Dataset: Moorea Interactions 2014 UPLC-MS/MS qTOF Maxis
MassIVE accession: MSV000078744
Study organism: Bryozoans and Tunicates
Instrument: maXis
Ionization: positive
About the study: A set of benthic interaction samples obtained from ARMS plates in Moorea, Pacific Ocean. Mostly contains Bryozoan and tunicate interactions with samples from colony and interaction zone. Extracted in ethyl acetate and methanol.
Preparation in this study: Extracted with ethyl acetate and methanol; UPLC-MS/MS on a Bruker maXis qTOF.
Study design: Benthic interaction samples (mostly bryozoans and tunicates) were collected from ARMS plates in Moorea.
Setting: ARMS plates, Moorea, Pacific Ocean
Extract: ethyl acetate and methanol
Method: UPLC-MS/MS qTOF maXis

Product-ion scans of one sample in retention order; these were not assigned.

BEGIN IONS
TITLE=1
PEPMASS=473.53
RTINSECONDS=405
430.55 100
176.71 92
431.55 71
473.62 64
79.04 52
103.94 46
136.87 46
300.40 46
447.49 46
347.56 42
299.59 41
328.59 41
194.69 40
473.54 40
END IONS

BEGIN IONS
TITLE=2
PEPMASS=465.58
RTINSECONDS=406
293.84 100
311.83 38
294.84 18
462.57 13
197.73 12
462.55 12
437.47 10
291.82 10
312.82 10
391.66 9
447.60 9
158.71 9
213.23 8
290.99 8
END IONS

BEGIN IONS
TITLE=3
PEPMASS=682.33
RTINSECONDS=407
682.33 100
638.24 72
183.77 28
680.32 28
639.26 24
532.37 21
228.29 21
91.51 20
679.33 20
545.58 19
405.59 19
409.44 19
464.50 18
330.68 18
END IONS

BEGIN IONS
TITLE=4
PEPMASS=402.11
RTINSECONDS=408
401.74 100
292.70 60
398.66 60
340.63 56
399.67 43
399.61 38
320.10 33
399.74 33
402.12 29
290.20 26
319.35 26
231.23 25
73.50 24
172.85 24
END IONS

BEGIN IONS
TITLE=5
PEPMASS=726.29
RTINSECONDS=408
183.78 100
726.29 92
262.21 46
338.74 46
439.10 43
179.75 37
97.31 36
505.42 36
262.69 34
323.47 34
492.04 34
275.83 32
302.82 32
364.72 32
END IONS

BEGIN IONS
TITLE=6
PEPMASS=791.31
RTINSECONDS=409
183.78 100
787.27 23
518.51 23
548.50 21
728.31 19
717.12 17
184.77 17
568.90 17
56.14 16
442.56 16
525.45 16
398.55 16
541.11 15
655.65 15
END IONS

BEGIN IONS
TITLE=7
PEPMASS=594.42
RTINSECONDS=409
594.42 100
280.83 19
394.54 19
124.73 16
328.64 16
127.44 15
533.46 15
481.97 15
524.05 15
539.66 15
186.84 14
462.99 14
472.04 14
183.78 14
END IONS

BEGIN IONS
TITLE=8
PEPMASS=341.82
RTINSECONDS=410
341.82 100
323.86 39
154.84 39
200.76 39
194.59 34
132.85 30
181.74 30
99.36 29
136.71 29
229.87 29
252.35 29
112.81 28
211.43 28
156.85 27
END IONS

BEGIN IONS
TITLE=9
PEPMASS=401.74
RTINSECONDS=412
339.81 100
401.74 83
340.82 46
341.81 16
125.86 15
340.63 14
398.67 14
399.66 14
357.79 14
398.55 14
337.81 14
190.84 13
206.76 13
232.65 13
END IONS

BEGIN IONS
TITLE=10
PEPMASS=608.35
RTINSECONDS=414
608.35 100
264.58 95
428.58 58
366.72 56
282.56 55
381.66 38
340.65 32
531.38 31
120.91 30
414.59 30
343.99 29
267.70 29
258.75 28
154.76 26
END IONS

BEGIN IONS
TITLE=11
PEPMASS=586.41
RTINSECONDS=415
260.61 100
292.70 94
314.68 94
293.70 72
263.71 52
384.93 50
108.85 48
71.00 46
383.57 44
73.27 41
162.80 40
103.94 39
278.76 39
490.98 39
END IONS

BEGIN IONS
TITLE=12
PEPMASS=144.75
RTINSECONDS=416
103.79 100
121.77 68
103.84 59
131.75 56
111.27 46
142.76 41
121.82 39
104.79 39
115.78 39
116.74 39
117.88 39
133.74 36
123.78 34
123.81 31
END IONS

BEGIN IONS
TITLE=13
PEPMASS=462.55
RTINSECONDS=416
293.84 100
462.55 41
311.82 26
154.76 13
96.73 11
296.55 10
183.77 10
306.67 9
214.74 9
235.79 9
336.62 8
117.95 8
294.83 8
210.76 8
END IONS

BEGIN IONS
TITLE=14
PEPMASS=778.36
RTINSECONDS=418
183.78 100
195.75 14
183.69 11
89.65 11
122.92 11
112.60 10
184.78 10
165.79 9
340.71 9
93.10 9
118.73 9
176.33 9
203.08 9
594.28 9
END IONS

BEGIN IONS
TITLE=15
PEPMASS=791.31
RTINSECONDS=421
183.78 100
788.29 20
729.31 19
787.28 16
560.88 13
342.64 12
610.57 12
139.82 12
483.52 12
733.34 12
157.74 11
646.91 11
791.32 11
782.47 11
END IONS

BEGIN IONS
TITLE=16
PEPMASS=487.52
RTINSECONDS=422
444.55 100
176.71 72
445.55 39
194.69 21
302.62 15
487.58 15
204.71 14
366.72 13
225.89 13
110.46 13
257.73 13
172.11 13
127.79 12
272.49 12
END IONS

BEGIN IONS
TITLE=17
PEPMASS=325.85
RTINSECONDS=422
325.85 100
185.92 66
270.53 34
166.27 22
262.35 22
136.73 21
230.50 21
103.94 21
243.64 21
139.31 20
234.49 20
248.70 20
89.10 20
214.61 20
END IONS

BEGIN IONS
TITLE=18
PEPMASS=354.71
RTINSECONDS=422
354.71 100
135.89 44
118.28 43
220.54 43
218.65 41
352.63 41
179.68 39
140.84 38
184.78 38
162.17 37
218.30 37
137.88 36
152.82 35
172.67 35
END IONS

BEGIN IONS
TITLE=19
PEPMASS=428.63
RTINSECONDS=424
428.62 100
310.79 25
310.80 15
176.89 8
384.55 8
157.29 8
165.78 8
380.66 8
245.23 7
342.66 7
349.66 7
156.76 7
269.59 7
341.51 7
END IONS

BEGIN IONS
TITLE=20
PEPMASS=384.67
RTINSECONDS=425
384.67 100
154.69 22
310.40 14
269.48 13
172.85 13
239.65 12
350.64 11
120.33 11
285.86 11
247.61 11
188.86 10
218.60 10
183.77 10
216.76 10
END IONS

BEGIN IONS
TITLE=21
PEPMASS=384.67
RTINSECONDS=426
384.67 100
298.42 20
187.03 20
129.32 19
134.90 18
194.73 17
262.05 17
141.55 17
142.71 16
206.72 15
103.94 15
295.08 15
298.37 15
118.73 15
END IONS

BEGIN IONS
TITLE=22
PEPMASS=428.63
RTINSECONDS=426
428.62 100
183.78 26
310.79 26
408.63 25
69.17 25
184.78 23
254.25 23
384.61 23
143.19 21
176.80 20
400.14 20
281.83 20
323.80 20
329.69 20
END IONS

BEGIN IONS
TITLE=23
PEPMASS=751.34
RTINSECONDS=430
183.78 100
360.69 35
361.70 20
184.78 20
465.59 14
183.75 14
134.89 13
391.67 13
308.72 13
371.09 13
55.67 12
114.68 12
202.85 12
106.92 12
END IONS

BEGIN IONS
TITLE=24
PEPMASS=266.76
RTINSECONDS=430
118.73 100
134.72 56
116.88 52
233.07 52
252.01 51
122.88 47
214.65 45
132.80 44
198.62 44
136.73 43
248.71 43
50.31 42
226.72 42
137.88 41
END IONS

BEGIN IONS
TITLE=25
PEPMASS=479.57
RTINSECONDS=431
307.83 100
363.85 63
240.51 61
476.55 59
283.24 58
355.65 58
186.85 55
241.64 52
324.13 52
166.27 48
321.33 48
364.56 48
378.55 47
165.79 46
END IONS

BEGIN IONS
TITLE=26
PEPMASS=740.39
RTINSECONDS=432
183.78 100
602.56 22
521.93 16
679.40 16
565.00 15
338.58 14
211.76 13
250.83 13
163.75 13
533.64 12
184.78 12
412.59 12
236.73 12
366.72 12
END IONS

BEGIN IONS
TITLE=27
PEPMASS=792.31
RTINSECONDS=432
183.78 100
792.30 14
788.28 14
787.29 12
184.78 10
729.35 10
729.29 10
789.27 9
728.31 9
137.83 8
734.20 7
792.18 7
583.57 7
605.52 7
END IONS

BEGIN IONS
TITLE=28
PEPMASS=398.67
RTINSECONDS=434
398.66 100
236.86 44
328.80 32
275.41 30
172.29 28
249.77 28
82.77 27
249.84 27
162.75 26
180.67 26
86.51 25
368.76 25
266.69 24
316.63 24
END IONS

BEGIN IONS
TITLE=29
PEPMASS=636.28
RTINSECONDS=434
580.31 100
581.31 43
108.93 39
467.31 36
636.29 36
524.33 34
183.78 33
274.71 29
336.48 28
557.37 28
348.56 27
392.48 27
95.89 26
204.82 26
END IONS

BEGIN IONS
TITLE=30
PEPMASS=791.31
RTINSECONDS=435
183.78 100
787.28 20
728.30 15
788.29 14
184.78 12
789.27 9
791.32 8
366.73 7
45.72 6
50.20 6
98.88 6
57.32 5
110.36 5
103.94 5
END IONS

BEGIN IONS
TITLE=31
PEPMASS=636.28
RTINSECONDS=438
580.30 100
392.45 45
636.28 41
542.32 33
268.78 32
183.77 31
273.83 29
410.59 29
249.76 28
290.77 28
339.73 28
301.72 27
155.85 27
330.62 27
END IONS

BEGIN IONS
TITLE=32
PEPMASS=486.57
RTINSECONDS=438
486.58 100
223.60 26
263.76 25
293.76 25
385.20 24
473.25 24
382.56 23
256.54 23
257.63 22
301.71 22
162.89 21
274.72 21
302.60 21
373.31 21
END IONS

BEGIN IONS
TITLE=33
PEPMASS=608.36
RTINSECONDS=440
608.36 100
499.53 38
103.94 37
503.95 36
606.45 36
229.17 34
424.15 33
420.53 32
94.93 31
332.65 30
80.30 29
268.69 29
274.61 29
336.60 29
END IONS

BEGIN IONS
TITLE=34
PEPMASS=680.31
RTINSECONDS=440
680.33 100
352.70 77
183.77 46
678.33 45
677.35 40
126.92 34
223.70 32
203.75 31
380.65 27
402.10 27
529.40 26
281.82 25
602.39 25
402.66 24
END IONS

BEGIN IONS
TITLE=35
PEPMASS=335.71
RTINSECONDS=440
223.77 100
335.71 29
224.77 19
194.78 14
151.86 10
224.79 7
149.85 7
174.12 5
102.91 5
206.57 5
132.89 5
77.17 5
78.15 5
195.51 5
END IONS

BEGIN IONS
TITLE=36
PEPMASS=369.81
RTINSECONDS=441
369.81 100
367.82 84
255.88 59
94.89 54
194.93 54
179.82 47
230.78 47
211.89 44
62.63 43
140.80 42
136.83 41
268.83 41
344.68 40
108.92 38
END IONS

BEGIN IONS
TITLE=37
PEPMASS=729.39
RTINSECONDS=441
183.78 100
184.78 32
338.74 24
92.57 24
163.91 22
571.88 22
98.92 21
118.83 20
146.68 20
569.56 20
67.93 20
120.91 20
133.89 20
290.70 20
END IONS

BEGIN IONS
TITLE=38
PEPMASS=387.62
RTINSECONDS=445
193.80 100
385.76 48
148.85 44
284.71 40
275.67 35
136.71 34
171.59 34
337.83 33
366.79 33
148.78 31
164.80 31
190.76 30
359.50 30
170.27 29
END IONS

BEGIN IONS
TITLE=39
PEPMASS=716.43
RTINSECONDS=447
387.62 100
183.78 70
388.62 25
336.73 6
324.76 6
338.74 5
388.66 5
389.62 5
436.52 5
56.29 4
167.79 4
223.23 4
360.70 4
575.60 4
END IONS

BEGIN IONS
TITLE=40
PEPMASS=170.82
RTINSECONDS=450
116.74 100
126.89 52
110.80 37
155.78 28
143.85 28
90.77 25
129.79 25
147.78 25
153.78 25
134.73 24
170.84 20
130.88 18
147.07 5
138.72 4
END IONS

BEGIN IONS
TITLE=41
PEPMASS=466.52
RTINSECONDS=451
340.66 100
466.53 80
466.52 59
341.66 57
185.30 52
167.79 50
227.25 50
323.62 49
378.43 48
351.47 46
293.76 45
352.69 45
122.92 44
148.29 44
END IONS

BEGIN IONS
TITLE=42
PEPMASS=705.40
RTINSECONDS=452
183.78 100
421.58 19
420.59 18
370.66 17
376.55 15
92.86 15
292.81 14
132.11 14
183.66 14
375.72 13
424.08 13
154.77 12
705.40 12
362.70 12
END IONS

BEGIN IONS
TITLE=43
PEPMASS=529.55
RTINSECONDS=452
227.86 100
529.55 49
340.63 42
186.82 40
395.08 40
118.89 39
177.81 31
283.72 31
446.55 29
88.89 29
147.85 28
374.64 28
57.21 27
208.82 27
END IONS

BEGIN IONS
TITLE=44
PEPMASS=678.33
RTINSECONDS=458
678.33 100
183.78 52
368.70 49
636.28 43
322.65 37
349.70 37
347.62 34
342.32 33
360.64 33
421.58 33
557.97 33
621.61 33
280.19 32
321.57 32
END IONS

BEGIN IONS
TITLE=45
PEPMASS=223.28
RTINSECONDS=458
130.79 100
117.42 50
199.68 48
138.79 47
94.94 46
173.80 46
162.67 44
208.71 42
114.77 41
117.35 41
180.81 41
108.93 40
148.78 39
178.84 38
END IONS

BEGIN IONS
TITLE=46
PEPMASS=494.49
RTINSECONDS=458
184.78 100
492.56 54
247.73 48
434.57 45
490.53 45
262.74 43
306.61 43
320.62 43
318.69 41
321.83 41
182.70 40
127.88 40
295.01 40
122.88 39
END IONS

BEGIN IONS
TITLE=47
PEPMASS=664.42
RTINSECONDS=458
334.68 100
335.68 28
352.70 10
445.39 8
189.82 8
134.78 7
399.10 7
213.80 7
379.98 7
96.40 6
496.36 6
510.43 6
143.85 6
183.45 6
END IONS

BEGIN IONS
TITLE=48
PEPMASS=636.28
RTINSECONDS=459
580.30 100
636.28 51
524.34 36
581.31 32
372.61 21
525.33 16
413.18 11
183.78 11
65.71 11
392.45 11
352.69 11
392.33 11
633.90 11
152.88 10
END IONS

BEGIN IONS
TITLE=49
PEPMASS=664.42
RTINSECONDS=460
334.68 100
335.68 25
336.56 17
183.78 16
193.41 13
194.78 11
215.68 11
103.94 10
660.22 10
330.73 10
321.65 9
642.04 9
261.83 9
660.26 9
END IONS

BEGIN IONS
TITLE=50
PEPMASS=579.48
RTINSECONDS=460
579.48 100
352.69 44
340.63 42
489.59 41
218.82 38
577.55 37
520.61 35
183.78 34
276.23 33
373.61 33
379.08 33
220.76 31
155.84 30
273.20 30
END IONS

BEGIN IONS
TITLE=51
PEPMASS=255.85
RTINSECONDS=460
255.85 100
218.72 46
124.90 45
255.81 38
174.71 37
162.71 33
101.80 31
137.81 31
101.93 30
152.10 30
221.53 30
235.56 29
61.29 28
199.59 28
END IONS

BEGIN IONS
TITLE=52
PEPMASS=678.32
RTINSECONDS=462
678.32 100
580.30 91
352.70 72
183.78 54
334.68 42
348.14 37
678.13 36
617.86 35
678.40 35
262.75 33
384.15 33
454.09 32
608.32 31
46.29 29
END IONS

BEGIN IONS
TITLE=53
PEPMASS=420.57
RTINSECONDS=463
152.81 100
170.79 86
134.83 85
418.60 71
342.64 67
308.63 66
418.54 63
401.58 61
116.88 60
184.38 60
96.87 59
161.87 58
353.70 58
170.73 56
END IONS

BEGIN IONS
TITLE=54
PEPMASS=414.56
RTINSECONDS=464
312.70 100
366.60 54
330.68 38
294.72 38
295.72 26
152.81 25
340.62 24
414.66 23
412.65 22
412.66 18
226.90 16
133.79 16
313.71 16
404.47 15
END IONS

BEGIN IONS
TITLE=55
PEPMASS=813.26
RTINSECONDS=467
183.77 100
813.25 63
754.28 60
810.28 44
755.28 36
184.78 31
810.21 29
668.41 29
754.36 28
608.54 26
102.95 26
388.69 26
650.65 26
240.97 25
END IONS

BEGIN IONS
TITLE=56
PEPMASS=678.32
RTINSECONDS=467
678.33 100
367.60 44
580.30 43
183.78 42
537.49 42
526.47 36
602.41 35
184.78 31
636.28 30
678.40 29
584.37 26
288.68 25
266.57 23
185.78 22
END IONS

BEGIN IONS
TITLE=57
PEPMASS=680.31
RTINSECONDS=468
678.32 100
680.32 71
340.62 27
334.68 25
283.98 24
582.31 22
313.20 21
402.12 21
449.55 20
452.65 20
368.63 19
678.39 19
634.33 19
580.37 18
END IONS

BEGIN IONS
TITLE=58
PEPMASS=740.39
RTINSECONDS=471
183.78 100
94.93 16
516.90 16
161.96 15
680.32 15
139.62 15
384.10 15
147.70 15
603.62 15
124.81 14
740.23 14
110.62 14
360.68 14
163.74 14
END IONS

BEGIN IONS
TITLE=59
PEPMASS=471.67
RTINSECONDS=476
282.80 100
283.81 50
107.35 22
284.82 22
181.79 21
88.50 20
93.18 20
354.32 20
430.58 20
115.13 19
133.88 19
139.77 19
143.85 19
340.64 18
END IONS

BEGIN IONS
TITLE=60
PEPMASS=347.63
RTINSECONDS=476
218.82 100
219.82 25
334.61 18
192.73 16
316.63 12
334.27 9
302.66 9
184.44 8
235.74 8
258.76 8
286.74 8
282.63 8
284.36 8
212.46 8
END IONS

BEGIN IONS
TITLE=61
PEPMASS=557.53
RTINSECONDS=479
557.54 100
255.85 79
553.36 20
256.85 14
160.84 8
47.32 7
394.16 7
213.79 7
501.51 7
554.36 7
96.94 7
391.17 7
408.64 6
468.25 6
END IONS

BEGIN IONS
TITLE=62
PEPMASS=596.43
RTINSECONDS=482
592.31 100
220.79 55
118.89 53
594.33 53
152.84 53
274.74 53
148.86 52
208.79 49
428.58 48
182.82 46
593.32 42
561.46 41
138.85 39
99.77 38
END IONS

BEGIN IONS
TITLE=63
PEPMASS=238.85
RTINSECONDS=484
200.68 100
108.92 45
108.99 45
182.71 45
204.67 43
154.75 40
184.70 38
134.72 37
201.68 37
231.57 36
108.89 35
134.75 34
164.72 33
81.86 32
END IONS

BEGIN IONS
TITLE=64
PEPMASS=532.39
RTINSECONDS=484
514.41 100
532.39 76
515.41 37
256.67 17
209.29 17
504.45 17
530.53 16
416.49 16
340.63 16
530.41 15
269.22 15
406.60 14
274.70 14
460.50 14
END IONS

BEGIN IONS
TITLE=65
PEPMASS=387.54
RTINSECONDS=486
146.88 100
114.91 60
358.68 53
326.73 52
322.62 49
384.54 49
186.73 46
312.70 46
231.12 45
126.78 44
176.76 44
354.57 44
147.44 43
163.73 43
END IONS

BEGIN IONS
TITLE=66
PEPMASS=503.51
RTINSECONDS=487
503.51 100
391.58 48
443.59 47
233.73 44
368.61 44
253.73 35
235.75 30
331.64 29
251.71 26
304.68 24
252.72 23
178.78 22
387.62 22
161.89 21
END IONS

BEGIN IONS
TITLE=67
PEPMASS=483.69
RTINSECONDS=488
227.86 100
282.80 93
283.81 58
483.69 55
310.79 25
199.88 22
368.61 17
228.86 17
108.21 15
254.82 14
245.85 14
322.36 14
127.88 13
179.27 13
END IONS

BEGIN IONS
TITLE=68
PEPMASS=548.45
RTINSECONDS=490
548.45 100
263.71 45
275.71 44
546.50 44
236.70 38
257.74 38
381.71 34
342.64 33
408.61 32
307.23 31
475.60 31
548.55 31
129.35 29
314.12 29
END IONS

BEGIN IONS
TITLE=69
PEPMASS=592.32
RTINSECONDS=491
592.32 100
589.41 40
592.40 27
590.41 26
500.63 25
87.74 22
410.70 22
280.71 21
168.77 20
234.75 20
294.83 20
529.50 20
304.75 19
544.55 18
END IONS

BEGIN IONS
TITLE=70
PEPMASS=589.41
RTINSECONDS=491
589.42 100
587.40 69
48.32 44
463.61 41
586.43 39
510.40 38
568.47 38
121.66 35
530.47 35
148.90 34
312.69 34
479.46 33
223.53 33
538.38 32
END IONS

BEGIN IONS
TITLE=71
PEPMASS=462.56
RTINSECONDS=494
462.55 100
350.61 74
190.80 58
460.59 43
462.63 43
122.84 41
249.74 39
444.64 36
250.75 35
106.91 34
310.76 34
331.02 33
256.81 32
460.50 32
END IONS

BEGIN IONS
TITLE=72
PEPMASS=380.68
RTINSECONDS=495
312.68 100
330.66 98
294.70 56
113.52 38
244.04 36
256.80 32
108.92 31
130.78 31
155.91 30
168.82 30
222.78 30
251.76 30
88.89 29
92.91 29
END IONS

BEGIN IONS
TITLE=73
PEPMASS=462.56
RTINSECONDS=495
462.52 100
460.58 88
249.73 84
350.58 81
238.66 58
331.82 56
64.65 53
460.50 53
202.31 52
248.22 51
263.17 50
332.61 49
244.74 48
460.54 48
END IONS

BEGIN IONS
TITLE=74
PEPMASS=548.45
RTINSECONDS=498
548.46 100
548.37 61
337.32 24
436.51 24
342.64 21
502.44 21
546.49 21
476.48 20
166.84 18
437.51 18
544.37 17
376.58 17
388.61 17
523.91 17
END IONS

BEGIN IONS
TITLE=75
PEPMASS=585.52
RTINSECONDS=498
585.52 100
283.84 72
420.58 52
284.84 31
334.68 24
227.80 22
401.56 22
585.44 22
208.74 21
582.45 21
542.36 20
390.61 20
128.92 20
208.89 20
END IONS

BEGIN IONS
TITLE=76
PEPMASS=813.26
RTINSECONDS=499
183.78 100
754.28 31
811.29 15
813.27 15
809.28 13
756.26 12
70.72 12
811.16 11
755.28 11
434.21 11
128.86 10
165.86 10
195.76 10
221.75 10
END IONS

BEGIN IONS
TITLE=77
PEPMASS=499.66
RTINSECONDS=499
310.79 100
282.81 69
283.81 29
158.71 17
311.80 14
205.80 10
99.35 8
189.97 8
126.83 8
283.26 8
486.62 8
127.11 7
279.41 7
495.53 7
END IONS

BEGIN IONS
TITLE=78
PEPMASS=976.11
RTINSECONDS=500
618.38 100
380.68 43
619.38 29
381.69 19
620.38 15
466.54 12
379.54 12
375.74 11
620.41 11
280.02 11
754.25 10
221.54 10
391.59 10
835.12 10
END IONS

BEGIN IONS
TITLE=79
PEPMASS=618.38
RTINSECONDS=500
466.54 100
618.37 85
467.54 59
618.25 53
614.41 35
616.42 31
468.54 30
526.00 29
615.57 28
346.74 27
616.45 26
108.92 25
358.78 25
385.32 24
END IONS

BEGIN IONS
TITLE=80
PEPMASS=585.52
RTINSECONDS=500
585.52 100
283.84 63
420.57 41
255.85 26
582.46 26
350.14 22
585.45 22
399.66 20
75.15 18
360.29 18
478.55 18
416.57 17
353.63 17
161.18 17
END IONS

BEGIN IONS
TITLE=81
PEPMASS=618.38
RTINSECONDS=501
618.37 100
466.54 84
101.19 54
225.81 52
615.39 49
220.76 47
292.71 46
277.24 45
336.56 44
73.64 43
180.44 43
99.12 42
452.10 42
618.46 42
END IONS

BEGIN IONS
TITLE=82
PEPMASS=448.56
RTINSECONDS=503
446.57 100
448.60 84
244.25 59
444.65 59
336.66 57
175.68 55
264.15 54
190.76 53
237.42 53
275.74 53
448.55 53
362.61 49
364.66 49
446.49 49
END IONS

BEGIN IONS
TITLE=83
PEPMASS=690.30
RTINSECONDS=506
690.31 100
380.69 65
688.38 48
332.62 45
159.86 42
331.70 42
209.85 41
317.66 40
135.08 39
350.61 38
326.62 38
496.68 38
127.37 37
334.70 36
END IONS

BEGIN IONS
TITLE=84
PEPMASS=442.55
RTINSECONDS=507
440.64 100
340.68 84
358.67 72
322.70 65
187.73 41
341.69 39
133.85 35
322.79 32
442.91 31
194.78 30
144.82 29
380.68 29
323.72 28
354.51 28
END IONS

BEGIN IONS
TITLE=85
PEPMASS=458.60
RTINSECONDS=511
458.60 100
322.71 49
428.60 37
456.51 34
304.75 33
165.80 32
388.62 32
348.61 32
374.48 31
338.68 30
422.73 30
455.49 30
146.88 29
180.76 29
END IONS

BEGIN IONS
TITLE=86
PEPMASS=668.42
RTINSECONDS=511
513.63 100
514.63 33
155.79 22
495.64 15
529.61 14
255.86 14
664.37 13
148.82 13
92.92 12
152.39 12
363.11 12
288.86 11
448.57 11
348.79 11
END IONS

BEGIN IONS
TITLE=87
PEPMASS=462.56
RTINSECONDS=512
462.56 100
460.58 34
350.62 29
389.62 26
271.29 25
339.30 24
232.80 23
442.64 23
458.60 23
342.65 23
55.35 22
318.70 22
90.54 22
128.53 22
END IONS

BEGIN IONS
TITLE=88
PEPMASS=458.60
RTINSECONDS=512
458.61 100
310.68 95
258.71 88
108.89 86
390.48 86
364.62 80
139.94 77
279.64 77
106.83 74
262.73 68
174.87 63
180.75 63
388.79 62
456.63 62
END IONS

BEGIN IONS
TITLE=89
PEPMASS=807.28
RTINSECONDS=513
183.78 100
807.28 12
366.72 11
184.77 11
367.73 9
350.68 9
122.78 8
469.55 8
99.73 8
338.75 8
445.55 8
744.32 8
807.35 8
804.31 8
END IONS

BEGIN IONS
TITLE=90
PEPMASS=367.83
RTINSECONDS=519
367.83 100
145.43 19
134.00 18
294.68 17
326.55 17
91.10 17
140.85 17
168.75 17
171.37 17
104.90 15
199.67 15
183.78 15
195.69 14
212.97 14
END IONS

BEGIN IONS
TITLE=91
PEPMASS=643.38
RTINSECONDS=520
643.38 100
640.45 57
319.62 38
584.45 36
639.51 36
285.76 31
151.83 30
146.88 29
506.57 29
639.91 28
276.29 25
390.57 25
543.48 25
575.43 25
END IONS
